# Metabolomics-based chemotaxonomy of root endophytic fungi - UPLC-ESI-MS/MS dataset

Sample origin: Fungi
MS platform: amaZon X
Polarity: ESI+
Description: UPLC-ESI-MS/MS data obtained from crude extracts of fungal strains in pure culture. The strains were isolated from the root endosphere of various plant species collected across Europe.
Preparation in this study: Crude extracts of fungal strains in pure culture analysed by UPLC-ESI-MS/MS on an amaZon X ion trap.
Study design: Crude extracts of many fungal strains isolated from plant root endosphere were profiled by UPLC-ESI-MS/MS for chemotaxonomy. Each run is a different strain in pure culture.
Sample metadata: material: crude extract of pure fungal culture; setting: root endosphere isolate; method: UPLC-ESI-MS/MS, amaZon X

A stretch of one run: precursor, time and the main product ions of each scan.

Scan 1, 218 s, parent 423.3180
193.897; 100
240.084; 51
291.053; 99
377.303; 88
380.084; 63
382.899; 60
385.743; 67
406.027; 92
407.056; 62
416.835; 50

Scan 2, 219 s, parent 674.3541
244.154; 30
314.178; 5
407.023; 4
504.175; 100
505.171; 31
506.094; 8
565.086; 4
601.273; 6
657.237; 6
665.557; 5

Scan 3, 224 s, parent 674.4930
244.056; 28
261.054; 7
332.139; 4
504.143; 100
505.219; 29
506.107; 6
539.183; 6
649.687; 7

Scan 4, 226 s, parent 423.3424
226.116; 32
267.085; 45
313.803; 40
346.897; 52
348.741; 100
349.805; 73
351.223; 47
363.115; 53
405.398; 50
406.053; 96

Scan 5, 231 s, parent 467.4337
237.146; 61
290.774; 83
379.210; 82
406.339; 56
407.898; 56
409.022; 81
441.366; 95
444.803; 51
449.151; 73
451.098; 100

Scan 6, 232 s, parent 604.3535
227.053; 8
261.088; 9
326.142; 10
360.138; 12
441.236; 6
443.174; 7
461.171; 17
489.189; 100
490.184; 25
586.121; 4

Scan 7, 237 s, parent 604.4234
227.101; 6
261.012; 4
293.016; 5
326.138; 13
360.127; 8
461.202; 16
462.205; 6
489.156; 100
490.167; 21
507.158; 5

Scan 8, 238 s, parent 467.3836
376.178; 69
377.929; 45
405.070; 49
423.145; 43
425.085; 44
439.336; 47
441.274; 37
447.950; 100
449.122; 61
450.078; 47

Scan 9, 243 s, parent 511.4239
229.088; 13
312.095; 13
335.020; 12
405.179; 24
423.106; 13
449.117; 19
467.194; 100
468.155; 14
487.742; 11
493.178; 16

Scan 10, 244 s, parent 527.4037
284.834; 38
351.044; 45
395.002; 36
413.091; 52
418.209; 35
438.459; 61
483.238; 100
483.805; 50
508.574; 35
519.928; 52

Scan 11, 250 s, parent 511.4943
328.960; 57
424.182; 60
443.898; 82
465.522; 86
466.912; 70
476.147; 100
484.151; 59
492.566; 60
493.035; 56
498.254; 65

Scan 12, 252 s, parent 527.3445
395.045; 41
435.941; 45
470.368; 72
485.584; 100
490.109; 70
492.496; 54
506.335; 46
508.814; 64
509.254; 55
510.333; 60

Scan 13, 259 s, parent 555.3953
244.110; 40
361.143; 100
430.274; 67
467.239; 54
472.397; 50
509.992; 61
511.093; 90
519.049; 48
535.584; 47
539.079; 82

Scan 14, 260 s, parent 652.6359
244.071; 79
245.080; 5
409.243; 14
440.200; 100
441.168; 20
571.212; 5
577.251; 11
615.146; 31
616.158; 9

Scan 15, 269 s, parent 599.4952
278.084; 21
394.022; 25
468.177; 29
484.037; 23
501.992; 22
511.287; 36
555.210; 100
569.460; 24
581.299; 35
591.117; 21

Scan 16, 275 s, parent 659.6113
245.071; 37
246.096; 7
415.229; 12
489.160; 100
490.074; 23
620.264; 5
638.493; 4
640.134; 5
651.803; 8
652.182; 4

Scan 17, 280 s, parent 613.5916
439.169; 80
534.158; 92
568.100; 71
569.289; 100
571.272; 69
593.835; 60
594.028; 99
596.021; 62
596.324; 81
609.022; 57

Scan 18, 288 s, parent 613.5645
293.835; 93
504.272; 59
568.085; 69
575.833; 73
577.007; 60
577.998; 70
589.152; 70
596.210; 100
597.155; 78
607.805; 91

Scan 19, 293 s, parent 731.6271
244.044; 61
487.023; 60
488.109; 48
568.741; 65
672.840; 100
673.097; 62
687.366; 83
696.271; 57
713.138; 83
714.136; 57

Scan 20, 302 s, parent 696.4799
374.089; 10
566.123; 9
633.036; 16
660.335; 9
666.085; 9
677.858; 9
678.232; 9
678.869; 15
679.319; 26
679.809; 100

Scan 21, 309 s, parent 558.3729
235.978; 7
277.141; 7
304.258; 6
360.159; 100
361.165; 19
516.625; 7
522.963; 5
526.179; 9
539.005; 6
540.053; 12

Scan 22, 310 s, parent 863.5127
557.992; 76
742.053; 58
762.232; 56
781.805; 53
789.366; 67
800.571; 55
818.086; 100
822.897; 52
826.861; 49
846.491; 54

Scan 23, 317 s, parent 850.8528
396.297; 27
397.282; 8
558.341; 4
704.388; 100
705.357; 46
706.352; 11

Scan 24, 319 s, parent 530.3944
229.134; 100
230.150; 23
302.074; 27
371.132; 8
376.182; 63
377.164; 14
399.066; 12
399.256; 6
512.195; 11
520.223; 8

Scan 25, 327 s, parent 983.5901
613.064; 86
614.061; 44
627.093; 65
628.060; 23
645.078; 100
646.077; 42
745.299; 20
946.985; 19
965.020; 43
966.064; 18

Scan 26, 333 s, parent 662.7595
341.027; 100
342.041; 34
343.038; 92
344.007; 17
654.397; 4

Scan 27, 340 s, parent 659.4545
340.996; 100
341.991; 15
343.008; 10

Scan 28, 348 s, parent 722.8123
380.317; 10
398.307; 38
399.313; 14
560.327; 100
561.337; 28
562.270; 6

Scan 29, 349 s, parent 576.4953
547.058; 18
548.056; 5
557.059; 4
558.309; 100
559.307; 41
560.376; 6

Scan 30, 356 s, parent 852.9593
380.339; 4
398.323; 22
399.302; 7
560.380; 4
706.408; 100
707.425; 35
708.455; 8
